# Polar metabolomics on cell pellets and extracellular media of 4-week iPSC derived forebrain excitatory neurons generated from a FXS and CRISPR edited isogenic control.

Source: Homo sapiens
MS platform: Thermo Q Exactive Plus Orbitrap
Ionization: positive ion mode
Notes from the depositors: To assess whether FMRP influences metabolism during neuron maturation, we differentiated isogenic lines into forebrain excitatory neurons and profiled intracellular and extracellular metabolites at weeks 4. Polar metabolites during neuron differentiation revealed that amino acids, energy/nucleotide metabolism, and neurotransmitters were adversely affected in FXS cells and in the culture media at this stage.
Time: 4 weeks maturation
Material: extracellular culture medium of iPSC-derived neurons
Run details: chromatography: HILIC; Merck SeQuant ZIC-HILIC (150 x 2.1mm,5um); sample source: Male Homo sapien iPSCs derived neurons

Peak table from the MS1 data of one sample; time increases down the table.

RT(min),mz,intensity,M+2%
5.08,228.098,2.4e5,-
5.08,126.055,1.7e5,-
5.08,137.052,1.7e5,-
5.08,110.060,1.2e5,-
5.08,455.187,1.2e5,-
5.08,164.093,9.8e4,-
5.08,83.086,9.0e4,-
5.08,170.096,9.0e4,-
5.08,132.066,7.1e4,-
5.08,172.170,6.5e4,-
5.08,137.057,6.4e4,-
5.08,180.113,5.9e4,-
5.08,189.114,5.4e4,-
5.11,88.113,2.2e5,-
5.11,169.097,1.7e5,-
5.11,250.043,1.3e5,-
5.11,226.024,1.0e5,-
5.11,181.010,1.0e5,-
5.11,275.067,9.6e4,-
5.11,176.093,7.1e4,-
5.13,128.954,1.8e5,-
5.13,99.067,1.0e5,-
5.13,181.108,8.6e4,-
5.13,103.087,8.1e4,-
5.13,101.035,7.9e4,-
5.13,158.165,7.7e4,-
5.13,268.177,7.5e4,-
5.13,84.064,7.1e4,-
5.13,228.196,6.8e4,-
5.13,126.128,6.5e4,-
5.13,206.067,4.6e4,-
5.15,114.055,6.2e5,-
5.15,172.133,3.8e5,-
5.15,164.067,3.2e5,-
5.15,158.154,2.7e5,-
5.15,139.018,2.6e5,-
5.15,253.085,2.4e5,-
5.15,215.139,2.3e5,-
5.15,136.022,2.0e5,-
5.15,139.050,1.5e5,-
5.15,131.086,1.4e5,-
5.15,89.071,1.3e5,-
5.15,241.155,1.3e5,-
5.15,297.049,7.6e4,-
5.15,218.158,7.5e4,-
5.15,275.171,7.2e4,-
5.15,398.232,6.2e4,-
5.15,116.082,5.1e4,-
5.18,126.066,5.7e5,-
5.18,284.197,1.8e5,-
5.18,428.275,1.5e5,-
5.18,105.045,1.4e5,-
5.18,168.138,1.1e5,-
5.18,150.055,1.1e5,-
5.18,102.067,1.1e5,-
5.18,140.126,8.7e4,-
5.18,388.342,8.6e4,-
5.18,216.058,8.4e4,-
5.18,122.060,8.0e4,-
5.18,119.086,7.7e4,-
5.18,216.124,7.6e4,-
5.18,134.060,6.3e4,-
5.18,125.038,5.5e4,-
5.20,268.140,4.0e5,-
5.20,133.099,2.9e5,-
5.20,89.108,2.3e5,-
5.20,149.082,2.2e5,-
5.20,98.060,1.4e5,-
5.20,132.089,1.2e5,-
5.20,212.106,7.6e4,-
5.20,124.112,7.1e4,-
5.23,217.155,7.3e5,-
5.23,176.066,6.1e5,-
5.23,125.082,3.6e5,-
5.23,151.098,2.8e5,-
5.23,109.076,2.7e5,-
5.23,114.111,2.5e5,-
5.23,166.098,1.8e5,-
5.23,258.108,1.6e5,-
5.23,210.079,1.6e5,-
5.23,155.154,1.5e5,-
5.23,326.192,1.5e5,-
5.23,179.093,1.5e5,-
5.23,107.967,1.3e5,-
5.23,168.113,1.3e5,-
5.23,163.075,1.3e5,-
5.23,145.134,1.2e5,-
5.23,236.124,1.2e5,-
5.23,164.082,1.1e5,-
5.23,132.121,1.1e5,-
5.23,335.181,1.1e5,-
5.23,340.259,1.1e5,-
5.23,161.082,1.0e5,-
5.23,220.133,8.7e4,-
5.23,146.154,8.6e4,-
5.23,252.102,7.9e4,-
5.23,212.212,7.9e4,-
5.23,154.990,6.9e4,-
5.23,161.096,6.6e4,-
5.23,309.227,6.5e4,-
5.23,183.113,6.4e4,-
5.23,154.134,6.1e4,-
5.23,531.407,5.3e4,-
5.23,190.050,5.3e4,-
5.25,353.210,5.8e5,-
5.25,209.092,5.8e5,-
5.25,132.109,4.0e5,-
5.25,163.098,2.2e5,-
5.25,192.066,1.8e5,-
5.25,146.165,1.6e5,-
5.25,257.057,1.3e5,-
5.25,370.233,1.3e5,-
5.25,193.108,1.3e5,-
5.25,193.095,1.3e5,-
5.25,149.071,1.1e5,-
5.25,236.103,7.1e4,-
5.27,92.111,6.5e5,-
5.27,470.144,3.0e5,-
5.27,137.082,2.9e5,-
5.27,179.064,2.1e5,-
5.27,86.099,2.0e5,-
5.27,132.151,1.8e5,-
5.27,96.045,1.6e5,-
5.27,227.175,1.5e5,-
5.27,86.101,1.4e5,-
5.27,175.087,1.3e5,-
5.27,102.055,1.3e5,-
5.27,416.260,1.2e5,-
5.27,118.123,1.2e5,-
5.27,153.102,1.1e5,-
5.27,112.076,9.9e4,-
5.27,419.115,8.2e4,-
5.27,141.077,7.2e4,-
5.30,203.082,4.4e5,-
5.30,123.041,3.6e5,-
5.30,132.095,3.5e5,-
5.30,472.176,3.0e5,-
5.30,132.111,2.1e5,-
5.30,132.116,1.4e5,-
5.30,372.319,1.3e5,-
5.30,130.123,1.1e5,-
5.30,183.078,7.0e4,-
5.30,286.310,5.4e4,-
5.32,111.056,6.1e5,-
5.32,327.206,5.0e5,-
5.32,263.084,4.9e5,-
5.32,298.155,2.4e5,-
5.32,127.123,2.1e5,-
5.32,132.094,2.1e5,-
5.32,244.129,1.5e5,-
5.32,132.053,1.5e5,-
5.32,142.086,1.4e5,-
5.32,137.071,1.2e5,-
5.32,142.123,1.1e5,-
5.32,152.107,1.0e5,-
5.32,123.092,9.4e4,-
5.34,501.182,4.4e5,-
5.34,404.185,3.1e5,-
5.34,710.274,2.6e5,-
5.34,132.091,2.3e5,-
5.34,531.124,1.9e5,-
5.34,91.030,1.4e5,-
5.34,156.138,1.1e5,-
5.34,153.077,1.1e5,-
5.37,342.170,4.2e5,-
5.37,184.181,3.1e5,-
5.37,87.092,3.0e5,-
5.37,148.087,1.7e5,-
5.39,95.061,8.0e5,-
5.39,152.082,4.7e5,-
5.39,148.097,2.8e5,-
5.39,538.119,2.1e5,-
5.39,726.287,2.0e5,-
5.42,76.076,3.2e5,-
5.42,199.084,2.5e5,-
5.44,156.077,6.6e5,-
5.46,133.108,4.1e5,-
5.49,477.251,6.7e5,-
5.49,79.478,5.2e5,-
5.51,242.098,6.6e5,-
5.53,74.061,6.3e5,-
5.56,92.111,6.1e5,-
5.56,119.300,5.3e5,-
5.56,141.139,3.7e5,-
5.60,79.042,7.2e5,-
5.60,221.095,6.6e5,-
5.63,92.037,4.4e5,-
5.65,86.100,7.6e5,-
5.65,132.053,5.2e5,-
5.67,86.103,7.0e5,-
5.67,371.089,3.8e5,-
5.70,330.062,4.6e5,-
5.70,195.123,2.8e5,-
5.72,534.123,6.8e5,-
5.72,158.118,5.0e5,-
5.72,520.146,4.5e5,-
5.72,533.124,3.6e5,-
5.72,85.029,2.0e5,-
5.74,205.087,7.4e5,-
5.74,206.094,5.5e5,-
